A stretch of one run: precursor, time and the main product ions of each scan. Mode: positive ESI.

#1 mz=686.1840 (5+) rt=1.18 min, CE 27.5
mz <- c(239.1495, 243.1232, 283.1758, 287.1494, 327.2022, 331.1760, 371.2285, 375.2020, 415.2548, 419.2291, 459.2812, 463.2561, 503.3078, 507.2762)
intensity <- c(98, 66, 100, 69, 78, 55, 65, 65, 45, 49, 42, 39, 30, 21)

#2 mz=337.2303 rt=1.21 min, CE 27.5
mz <- c(91.9501, 199.9628, 227.2018, 297.0307)
intensity <- c(100, 53, 58, 65)

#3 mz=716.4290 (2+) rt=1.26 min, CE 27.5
mz <- c(111.0444, 131.0706, 133.0863, 154.8631, 155.0706, 177.1129, 199.0972, 239.1496, 283.1765, 287.1490, 1391.7471, 1392.7490, 1393.7488, 1394.7471)
intensity <- c(10, 7, 97, 6, 8, 27, 6, 6, 6, 6, 20, 78, 100, 21)

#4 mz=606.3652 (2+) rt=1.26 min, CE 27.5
mz <- c(87.0444, 89.0600, 91.9503, 111.0445, 133.0865, 177.1133, 801.4357, 801.7674, 891.4670, 898.0011, 898.5005, 899.0023, 1173.6141, 1174.6097)
intensity <- c(23, 74, 10, 9, 52, 13, 12, 10, 8, 100, 76, 42, 20, 15)

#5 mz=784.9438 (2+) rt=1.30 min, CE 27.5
mz <- c(133.0864, 349.1843, 393.2106, 437.2369, 481.2641, 525.2903, 569.3157, 613.3433, 1199.6671, 1243.6936, 1287.7162, 1331.7445, 1375.7693, 1419.7979)
intensity <- c(100, 33, 40, 49, 52, 58, 48, 35, 30, 52, 66, 70, 58, 43)

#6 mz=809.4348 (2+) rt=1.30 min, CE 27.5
mz <- c(809.4457, 1595.9014)
intensity <- c(100, 3)

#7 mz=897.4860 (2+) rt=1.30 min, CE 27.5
mz <- c(897.4988, 1772.0082)
intensity <- c(100, 2)

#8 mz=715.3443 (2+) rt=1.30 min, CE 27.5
mz <- c(154.6375, 715.3503, 1391.7446, 1392.7394)
intensity <- c(7, 24, 100, 13)

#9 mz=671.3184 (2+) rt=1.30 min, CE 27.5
mz <- c(144.8535, 671.3230, 986.5451, 987.0577, 1303.6915, 1304.6924)
intensity <- c(7, 22, 3, 3, 100, 13)

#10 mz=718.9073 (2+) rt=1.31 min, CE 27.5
mz <- c(133.0863, 177.1127, 349.1847, 393.2106, 437.2366, 481.2635, 525.2894, 569.3156, 1059.0784, 1111.6144, 1155.6367, 1199.6637, 1243.6892, 1287.7184)
intensity <- c(100, 22, 27, 27, 31, 39, 35, 22, 26, 26, 31, 43, 43, 32)

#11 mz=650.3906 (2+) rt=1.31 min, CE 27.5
mz <- c(95.0495, 111.0445, 131.0710, 133.0863, 155.0708, 177.1127, 195.1235, 239.1499, 963.5286, 964.0378, 1259.6653, 1260.6689, 1261.6688, 1262.6654)
intensity <- c(6, 7, 6, 79, 6, 22, 6, 6, 8, 15, 24, 77, 100, 14)

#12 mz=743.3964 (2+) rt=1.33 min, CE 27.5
mz <- c(743.4061, 1463.8265, 1464.8247)
intensity <- c(100, 3, 1)

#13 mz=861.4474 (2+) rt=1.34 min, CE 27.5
mz <- c(187.1065, 861.4595, 1683.9553, 1684.9475)
intensity <- c(5, 89, 100, 25)

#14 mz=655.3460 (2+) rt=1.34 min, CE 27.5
mz <- c(133.0864, 177.1130, 655.3536, 963.5397, 964.0389, 1287.7185, 1288.7173)
intensity <- c(2, 1, 100, 1, 1, 4, 1)

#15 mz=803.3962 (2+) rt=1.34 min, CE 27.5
mz <- c(174.2052, 803.4058, 1567.8495, 1568.8419)
intensity <- c(5, 46, 100, 12)

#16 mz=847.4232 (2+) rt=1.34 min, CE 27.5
mz <- c(183.9882, 809.9508, 847.4335, 1655.9028, 1656.8816)
intensity <- c(6, 2, 67, 100, 13)

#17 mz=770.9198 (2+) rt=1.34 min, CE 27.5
mz <- c(133.0863, 365.1577, 409.1851, 453.2111, 497.2371, 541.2640, 585.2894, 629.3172, 1171.6129, 1215.6422, 1259.6688, 1303.6892, 1347.7197, 1391.7404)
intensity <- c(100, 25, 27, 34, 30, 39, 33, 18, 23, 36, 44, 57, 49, 34)

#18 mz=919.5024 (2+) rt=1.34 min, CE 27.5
mz <- c(919.5117, 1816.0281)
intensity <- c(100, 2)

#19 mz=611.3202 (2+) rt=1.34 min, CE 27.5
mz <- c(87.0444, 89.0600, 111.0447, 133.0863, 155.0713, 177.1125, 611.3271, 897.4980, 897.9977, 1199.6650, 1200.6595)
intensity <- c(2, 7, 1, 5, 1, 1, 100, 6, 4, 5, 1)

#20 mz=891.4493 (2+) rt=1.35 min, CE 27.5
mz <- c(193.7727, 853.4690, 1743.9546, 1744.9540)
intensity <- c(5, 3, 100, 14)

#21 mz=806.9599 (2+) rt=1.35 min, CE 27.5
mz <- c(133.0863, 393.2113, 437.2375, 481.2646, 525.2908, 569.3159, 613.3457, 1190.6637, 1191.1577, 1287.7196, 1331.7445, 1375.7698, 1419.7952, 1463.8167)
intensity <- c(100, 33, 43, 40, 57, 48, 33, 56, 78, 47, 59, 57, 61, 29)

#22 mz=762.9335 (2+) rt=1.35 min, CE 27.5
mz <- c(133.0864, 177.1127, 349.1841, 393.2111, 437.2377, 481.2638, 525.2900, 569.3163, 1125.1176, 1199.6609, 1243.6898, 1287.7173, 1331.7440, 1375.7701)
intensity <- c(100, 18, 20, 22, 30, 30, 33, 25, 25, 26, 32, 33, 35, 22)

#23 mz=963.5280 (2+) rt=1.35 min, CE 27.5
mz <- c(963.5376, 1888.0460, 1904.0894)
intensity <- c(100, 1, 2)

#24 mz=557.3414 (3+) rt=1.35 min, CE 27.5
mz <- c(126.8229, 133.0856, 139.9583, 160.7302, 191.0387, 226.1414, 323.2037, 338.5471, 352.0429, 438.6920, 620.0896, 1540.8486)
intensity <- c(39, 97, 44, 55, 72, 60, 59, 79, 90, 72, 90, 100)

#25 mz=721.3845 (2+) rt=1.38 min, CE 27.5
mz <- c(133.0862, 721.3931, 1419.7959)
intensity <- c(1, 100, 3)

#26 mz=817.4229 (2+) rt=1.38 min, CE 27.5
mz <- c(177.3232, 817.4336, 1595.9020, 1596.8936)
intensity <- c(5, 67, 100, 20)

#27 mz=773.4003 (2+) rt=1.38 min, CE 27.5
mz <- c(167.5391, 773.4067, 1507.8491, 1508.8524)
intensity <- c(5, 51, 100, 19)

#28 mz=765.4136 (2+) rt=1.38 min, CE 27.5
mz <- c(133.0862, 765.4193, 1507.8495)
intensity <- c(1, 100, 3)

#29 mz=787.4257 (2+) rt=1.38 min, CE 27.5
mz <- c(133.0863, 787.4326, 1551.8761)
intensity <- c(1, 100, 3)

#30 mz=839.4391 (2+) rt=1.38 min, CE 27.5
mz <- c(182.2146, 839.4464, 1639.9297, 1640.9131)
intensity <- c(5, 69, 100, 18)

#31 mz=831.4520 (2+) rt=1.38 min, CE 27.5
mz <- c(831.4587, 1639.9374, 1640.9310)
intensity <- c(100, 4, 4)

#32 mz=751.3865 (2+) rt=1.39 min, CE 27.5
mz <- c(133.0862, 162.6471, 751.3934, 1463.8236, 1464.8234)
intensity <- c(4, 7, 44, 100, 20)

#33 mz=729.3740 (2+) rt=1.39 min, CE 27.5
mz <- c(133.0863, 157.7553, 177.1130, 729.3803, 1419.7966, 1420.7955)
intensity <- c(9, 7, 3, 40, 100, 25)

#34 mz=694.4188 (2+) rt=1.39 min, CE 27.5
mz <- c(111.0444, 113.0602, 131.0707, 133.0864, 137.0601, 155.0705, 177.1127, 195.1229, 199.0966, 239.1494, 243.1234, 283.1772, 1348.7130, 1349.7159)
intensity <- c(9, 5, 7, 100, 6, 10, 25, 5, 5, 6, 6, 6, 7, 9)

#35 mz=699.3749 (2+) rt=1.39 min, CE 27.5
mz <- c(133.0863, 177.1129, 699.3797, 1375.7732, 1376.7480)
intensity <- c(4, 1, 100, 4, 1)

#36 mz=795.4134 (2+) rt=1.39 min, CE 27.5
mz <- c(172.4308, 795.4194, 1551.8756, 1552.8751)
intensity <- c(5, 57, 100, 23)

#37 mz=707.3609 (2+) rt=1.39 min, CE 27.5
mz <- c(133.0864, 152.8635, 177.1130, 707.3674, 1375.7710, 1376.7716)
intensity <- c(12, 7, 3, 36, 100, 26)

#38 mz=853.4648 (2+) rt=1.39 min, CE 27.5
mz <- c(133.0855, 853.4720, 1683.9523)
intensity <- c(1, 100, 2)

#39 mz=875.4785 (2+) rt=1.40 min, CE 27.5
mz <- c(133.0858, 875.4858, 1727.9636)
intensity <- c(1, 100, 2)

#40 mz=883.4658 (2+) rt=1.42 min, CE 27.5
mz <- c(133.0857, 192.0003, 192.1115, 883.4727, 1727.9854, 1728.9844, 1729.9739)
intensity <- c(4, 3, 5, 44, 61, 100, 12)

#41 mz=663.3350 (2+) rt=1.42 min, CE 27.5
mz <- c(91.9533, 111.0443, 113.0604, 133.0864, 137.0603, 143.0689, 143.0814, 155.0712, 177.1127, 195.1233, 239.1497, 663.3402, 1287.7173, 1288.7218)
intensity <- c(4, 3, 2, 30, 2, 3, 6, 3, 4, 2, 3, 32, 100, 16)

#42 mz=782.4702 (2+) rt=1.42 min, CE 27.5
mz <- c(111.0444, 113.0602, 131.0707, 133.0864, 134.0898, 155.0707, 175.0974, 177.1128, 239.1503, 283.1759, 287.1498, 327.2015, 1525.8295, 1526.8354)
intensity <- c(7, 6, 8, 100, 5, 7, 5, 28, 6, 8, 5, 5, 14, 11)

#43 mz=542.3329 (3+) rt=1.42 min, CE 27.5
mz <- c(119.6867, 126.1961, 133.0865, 270.0828, 316.7864, 332.1909, 482.8096, 538.4808, 659.3325, 722.7815, 928.5693)
intensity <- c(48, 56, 78, 75, 80, 96, 98, 93, 88, 89, 100)

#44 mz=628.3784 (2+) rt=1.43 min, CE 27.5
mz <- c(87.0444, 89.0600, 91.9501, 95.0497, 111.0449, 133.0864, 155.0714, 177.1127, 199.0973, 239.1499, 243.1236, 283.1772, 560.2621, 1217.6311)
intensity <- c(24, 100, 5, 6, 10, 72, 5, 21, 5, 5, 5, 6, 4, 7)

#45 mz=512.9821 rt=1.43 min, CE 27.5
mz <- c(55.9740, 57.0179, 80.1119, 91.9525, 108.8835, 118.0771, 126.9493, 315.8742, 477.1869)
intensity <- c(15, 100, 17, 48, 21, 17, 18, 20, 88)

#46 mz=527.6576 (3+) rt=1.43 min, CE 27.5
mz <- c(144.7212, 151.7498, 173.9881, 183.5968, 211.7232, 345.3895, 486.2648, 613.4118, 837.0153, 965.9579, 1409.9824)
intensity <- c(45, 40, 53, 49, 60, 59, 78, 75, 78, 89, 100)

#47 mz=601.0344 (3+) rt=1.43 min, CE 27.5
mz <- c(133.0861, 177.1123, 238.4652, 239.1478, 325.4359, 331.1756, 371.6547, 373.0508, 396.9904, 415.0701, 509.2103, 971.9088, 1183.6909, 1401.3975)
intensity <- c(100, 33, 13, 14, 17, 18, 14, 15, 22, 17, 15, 17, 21, 20)

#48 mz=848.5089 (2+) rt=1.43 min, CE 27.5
mz <- c(131.0702, 133.0864, 134.0901, 137.0600, 155.0706, 175.0963, 177.1126, 221.1393, 283.1749, 327.2026, 419.2309, 1656.9093, 1657.8997, 1658.9027)
intensity <- c(8, 100, 6, 8, 8, 7, 32, 6, 6, 7, 7, 7, 33, 28)

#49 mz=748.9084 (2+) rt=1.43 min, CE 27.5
mz <- c(133.0863, 177.1124, 365.1580, 409.1842, 453.2113, 497.2374, 541.2609, 585.2878, 1127.5732, 1171.6111, 1215.6217, 1259.6614, 1303.6909, 1347.7206)
intensity <- c(100, 15, 21, 23, 31, 33, 35, 24, 19, 27, 33, 38, 43, 31)

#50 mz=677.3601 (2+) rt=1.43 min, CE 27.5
mz <- c(95.0496, 111.0447, 113.0603, 131.0709, 133.0864, 137.0606, 155.0710, 175.0977, 177.1126, 243.1239, 287.1498, 677.3666, 1030.4653, 1331.7311)
intensity <- c(1, 2, 1, 1, 18, 1, 2, 1, 3, 1, 1, 100, 1, 3)

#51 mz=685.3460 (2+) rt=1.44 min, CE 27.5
mz <- c(133.0864, 137.0603, 147.9733, 177.1128, 315.0810, 685.3508, 1331.7439, 1332.7567)
intensity <- c(19, 2, 5, 4, 2, 35, 100, 9)

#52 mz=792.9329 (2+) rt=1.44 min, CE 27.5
mz <- c(133.0864, 365.1583, 409.1842, 453.2094, 497.2368, 541.2621, 585.2903, 629.3176, 1215.6476, 1259.6724, 1303.6837, 1347.7129, 1391.7567, 1435.7693)
intensity <- c(100, 32, 32, 43, 44, 56, 38, 33, 34, 55, 67, 58, 66, 52)

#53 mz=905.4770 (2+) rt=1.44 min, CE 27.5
mz <- c(133.0860, 196.8908, 340.7499, 411.4577, 560.2636, 905.4858, 946.6572, 1674.7319, 1772.0111, 1772.9999)
intensity <- c(3, 5, 2, 2, 2, 96, 2, 3, 100, 18)

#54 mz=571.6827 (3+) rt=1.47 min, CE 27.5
mz <- c(133.0861, 133.7755, 166.2505, 168.7740, 177.1121, 194.6119, 295.0706, 312.8964, 627.3781, 1456.2899, 1595.3528)
intensity <- c(100, 38, 53, 50, 78, 52, 65, 74, 79, 94, 94)

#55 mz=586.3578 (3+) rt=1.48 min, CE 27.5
mz <- c(132.9651, 133.0862, 175.8139, 177.1124, 205.1894, 214.3306, 349.5302, 851.0460, 995.5071, 1111.6217, 1213.8745, 1448.4030, 1564.0745, 1725.4459)
intensity <- c(34, 89, 34, 43, 32, 39, 44, 53, 100, 54, 58, 60, 77, 70)

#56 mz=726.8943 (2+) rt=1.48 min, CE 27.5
mz <- c(133.0863, 177.1131, 353.0379, 365.1577, 409.1832, 453.2123, 497.2330, 541.2646, 845.9647, 1127.5890, 1171.5950, 1215.6227, 1259.6694, 1303.6758)
intensity <- c(100, 31, 18, 15, 19, 22, 39, 30, 15, 16, 34, 39, 49, 31)

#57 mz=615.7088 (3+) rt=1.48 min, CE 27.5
mz <- c(130.4165, 133.0864, 161.5169, 167.3997, 177.1121, 191.0766, 197.1556, 270.8715, 359.1189, 367.2065, 809.9758, 842.9553)
intensity <- c(13, 100, 15, 15, 27, 17, 19, 22, 19, 20, 28, 27)

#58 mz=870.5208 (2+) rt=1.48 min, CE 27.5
mz <- c(133.0864, 155.0700, 175.0986, 177.1122, 371.2282, 454.3163, 489.3288, 570.0302, 578.2336, 821.3442, 1046.4026, 1599.4860, 1700.9403, 1701.9358)
intensity <- c(100, 9, 7, 22, 10, 7, 8, 8, 8, 10, 9, 9, 40, 60)

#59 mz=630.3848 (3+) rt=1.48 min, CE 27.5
mz <- c(133.0865, 177.1128, 196.1670, 383.3663, 446.0463, 449.6479, 450.9376, 463.6222, 499.1909, 507.6921, 547.7253, 659.1205, 684.3015, 1144.8657)
intensity <- c(100, 39, 15, 19, 21, 19, 20, 23, 26, 27, 22, 22, 23, 27)

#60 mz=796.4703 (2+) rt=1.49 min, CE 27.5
mz <- c(111.0439, 131.0709, 133.0864, 177.1128, 235.4747, 265.9473, 272.2556, 283.1784, 379.2241, 387.4344, 1140.5455, 1551.8732, 1552.8773, 1553.8715)
intensity <- c(7, 9, 100, 20, 7, 7, 7, 10, 8, 7, 9, 18, 80, 74)

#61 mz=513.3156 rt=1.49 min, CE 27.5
mz <- c(55.9811, 57.0180, 91.9481, 91.9541, 104.1075, 184.0740, 185.0781, 477.1909)
intensity <- c(11, 34, 21, 34, 37, 100, 25, 32)

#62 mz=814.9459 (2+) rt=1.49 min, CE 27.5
mz <- c(133.0858, 351.2270, 365.1607, 409.1897, 453.2082, 497.2399, 507.0365, 541.2694, 585.2892, 762.7787, 1180.8724, 1347.7268, 1391.7559, 1600.0027)
intensity <- c(100, 26, 27, 24, 31, 26, 28, 42, 34, 29, 32, 69, 45, 37)

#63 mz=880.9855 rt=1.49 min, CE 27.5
mz <- c(89.0600, 91.9542, 133.0866, 134.0140, 267.8291, 347.7398, 381.1980, 394.1689)
intensity <- c(100, 36, 42, 15, 18, 15, 15, 16)

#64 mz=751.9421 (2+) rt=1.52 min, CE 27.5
mz <- c(111.0446, 131.0708, 133.0865, 155.0711, 157.0871, 175.0986, 177.1124, 209.1182, 239.1496, 283.1768, 451.2610, 864.9857, 1463.7949, 1464.8219)
intensity <- c(6, 5, 100, 9, 4, 5, 21, 9, 6, 7, 6, 5, 15, 24)

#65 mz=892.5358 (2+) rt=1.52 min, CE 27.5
mz <- c(132.2473, 133.0862, 177.1132, 263.3253, 361.4984, 386.1003, 1615.8796, 1745.9600)
intensity <- c(13, 100, 22, 17, 24, 19, 28, 47)

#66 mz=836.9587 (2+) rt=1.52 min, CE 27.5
mz <- c(133.0860, 177.1130, 212.3333, 231.7870, 254.8481, 258.4060, 464.0600, 1541.1000)
intensity <- c(100, 33, 29, 34, 35, 31, 42, 55)

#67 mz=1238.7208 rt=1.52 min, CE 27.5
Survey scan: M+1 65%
mz <- c(89.0599, 91.9526, 133.0863, 820.5368, 876.2713, 908.2726)
intensity <- c(100, 71, 80, 36, 34, 34)

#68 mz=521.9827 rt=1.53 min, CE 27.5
mz <- c(91.9503, 101.9612, 133.0855, 148.0049, 234.1431, 454.4439, 498.7245, 499.8177)
intensity <- c(100, 16, 15, 34, 15, 17, 18, 16)

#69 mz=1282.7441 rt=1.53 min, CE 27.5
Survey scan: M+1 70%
mz <- c(89.0601, 91.9481, 91.9536, 282.7191, 538.5450, 565.9451, 630.9240, 644.4773)
intensity <- c(100, 70, 61, 35, 39, 40, 34, 33)

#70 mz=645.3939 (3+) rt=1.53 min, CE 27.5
mz <- c(133.0860, 151.9461, 176.7991, 218.9854, 353.0277, 476.5793, 483.2015, 604.9525, 672.2036, 988.2918)
intensity <- c(12, 6, 8, 6, 100, 9, 8, 9, 9, 9)

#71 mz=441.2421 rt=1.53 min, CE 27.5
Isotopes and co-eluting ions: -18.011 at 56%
mz <- c(91.9505, 106.0636, 219.1758, 220.1776, 221.1123, 233.1528, 385.2174, 428.8983, 441.2470)
intensity <- c(13, 4, 11, 5, 4, 5, 4, 4, 100)

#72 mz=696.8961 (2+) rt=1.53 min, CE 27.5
mz <- c(97.5024, 116.4690, 125.7539, 133.0861, 253.1487, 298.1497, 299.4216, 361.4627, 585.9053, 638.6760, 1364.0667)
intensity <- c(19, 20, 23, 100, 22, 25, 20, 23, 24, 24, 27)

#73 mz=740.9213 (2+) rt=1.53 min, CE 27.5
mz <- c(133.0864, 177.1113, 247.3409, 1155.6364, 1199.6533)
intensity <- c(100, 22, 18, 21, 25)

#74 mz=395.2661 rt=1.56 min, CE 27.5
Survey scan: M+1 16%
mz <- c(55.9109, 91.9501, 160.0765, 219.1749, 354.0304, 378.2443)
intensity <- c(19, 100, 37, 81, 37, 84)

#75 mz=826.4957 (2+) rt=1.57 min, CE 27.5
mz <- c(117.7654, 129.4311, 133.0863, 143.7075, 177.1122, 283.7240, 290.7759, 426.9751, 446.5024, 1515.2300, 1537.8027)
intensity <- c(10, 8, 100, 10, 39, 11, 12, 14, 17, 19, 19)

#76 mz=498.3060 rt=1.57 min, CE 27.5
mz <- c(53.9259, 91.9509, 184.0734, 240.2950)
intensity <- c(29, 100, 57, 36)

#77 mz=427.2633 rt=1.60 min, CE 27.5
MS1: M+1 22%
mz <- c(427.1470, 427.2682)
intensity <- c(1, 100)

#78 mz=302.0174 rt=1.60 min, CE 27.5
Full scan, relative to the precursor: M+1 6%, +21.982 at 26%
mz <- c(70.0656, 91.9504, 112.0998, 158.0603, 172.0295, 174.0103, 186.0456, 217.0280, 227.1185, 243.0065, 258.0305, 261.1473, 270.1244, 270.1540)
intensity <- c(3, 3, 22, 10, 3, 2, 4, 4, 100, 3, 3, 8, 90, 3)

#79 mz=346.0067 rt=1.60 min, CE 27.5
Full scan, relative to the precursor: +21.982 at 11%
mz <- c(56.0187, 59.9797, 91.9480, 91.9532, 291.9741, 302.0310)
intensity <- c(26, 24, 51, 100, 43, 70)

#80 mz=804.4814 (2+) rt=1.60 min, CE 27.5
mz <- c(133.0863, 136.2648, 155.0694, 157.8174, 177.1121, 229.7681, 253.4931, 321.9685, 356.0727, 399.7055, 556.4503, 695.3449, 823.1746, 1002.4658)
intensity <- c(100, 11, 10, 10, 19, 11, 13, 13, 12, 13, 15, 16, 16, 17)

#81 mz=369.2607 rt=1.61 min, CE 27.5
mz <- c(67.9590, 81.0704, 91.9511, 100.9781, 113.0967, 126.1010, 157.8791, 165.1271, 277.2167, 295.2273)
intensity <- c(17, 26, 31, 20, 26, 21, 19, 22, 100, 43)

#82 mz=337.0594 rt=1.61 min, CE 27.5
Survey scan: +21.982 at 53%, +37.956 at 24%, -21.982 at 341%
mz <- c(105.8852, 132.0039, 138.0529, 175.0467, 178.0085, 203.0773, 204.0253, 217.0575, 220.1497, 221.0880, 233.0524, 247.0675, 279.0568, 337.0628)
intensity <- c(2, 5, 4, 3, 3, 10, 21, 6, 2, 5, 5, 9, 13, 100)

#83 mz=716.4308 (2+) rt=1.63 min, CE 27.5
mz <- c(101.0648, 111.0446, 113.0605, 133.0864, 155.0708, 177.1133, 186.7429, 239.1499, 314.7948, 391.8518, 422.1974, 429.8358, 502.8993, 1263.2625)
intensity <- c(13, 18, 15, 100, 15, 33, 13, 16, 13, 12, 13, 16, 16, 15)

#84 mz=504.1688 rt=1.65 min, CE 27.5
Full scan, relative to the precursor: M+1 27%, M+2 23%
mz <- c(125.0160, 146.0605, 175.0872, 179.0623, 203.1185, 207.0587, 219.1136, 238.1001, 267.0807, 298.1233, 504.1725)
intensity <- c(8, 78, 9, 7, 8, 3, 2, 6, 100, 4, 12)

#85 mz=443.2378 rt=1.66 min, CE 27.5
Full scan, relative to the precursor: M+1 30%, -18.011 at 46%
mz <- c(91.9502, 95.0656, 129.0089, 142.1292, 215.7939, 241.0488, 401.6850, 443.2407)
intensity <- c(18, 9, 10, 10, 11, 11, 11, 100)

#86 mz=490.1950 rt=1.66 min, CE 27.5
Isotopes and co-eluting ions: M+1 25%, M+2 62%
mz <- c(60.0304, 64.8691, 91.9540, 108.6106, 129.1163, 134.6014, 157.5096)
intensity <- c(29, 27, 100, 31, 31, 32, 43)

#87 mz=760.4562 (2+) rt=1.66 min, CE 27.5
mz <- c(131.0712, 133.0863, 136.9099, 163.4075, 164.4665, 175.0978, 177.1124, 190.0037, 280.2519, 283.1747, 452.8212, 769.7250, 791.4749)
intensity <- c(11, 100, 10, 10, 10, 12, 33, 9, 11, 13, 11, 12, 13)

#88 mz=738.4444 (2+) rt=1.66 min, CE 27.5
mz <- c(131.0714, 133.0865, 165.9577, 177.1130, 249.2612, 287.5750, 875.8399, 925.0925)
intensity <- c(9, 100, 10, 26, 8, 9, 13, 9)

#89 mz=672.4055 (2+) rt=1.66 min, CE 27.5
mz <- c(107.1113, 115.6755, 129.6525, 133.0864, 222.5170, 235.2934, 269.2118, 306.5994, 1278.9968)
intensity <- c(24, 24, 22, 100, 23, 23, 29, 27, 30)

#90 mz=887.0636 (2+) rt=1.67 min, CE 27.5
mz <- c(133.0858, 142.2407, 156.9752, 177.1118, 199.2763, 225.4057, 261.1752, 303.5980, 323.2584, 503.0857, 505.1042, 995.6859, 1168.3384, 1420.5765)
intensity <- c(100, 31, 29, 38, 31, 43, 37, 39, 55, 40, 42, 56, 53, 56)

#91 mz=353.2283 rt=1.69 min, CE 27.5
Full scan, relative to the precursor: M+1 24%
mz <- c(91.9498, 309.0392, 353.2309)
intensity <- c(1, 1, 100)

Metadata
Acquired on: Thermo Q Exactive Orbitrap
Run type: pooled QC
Run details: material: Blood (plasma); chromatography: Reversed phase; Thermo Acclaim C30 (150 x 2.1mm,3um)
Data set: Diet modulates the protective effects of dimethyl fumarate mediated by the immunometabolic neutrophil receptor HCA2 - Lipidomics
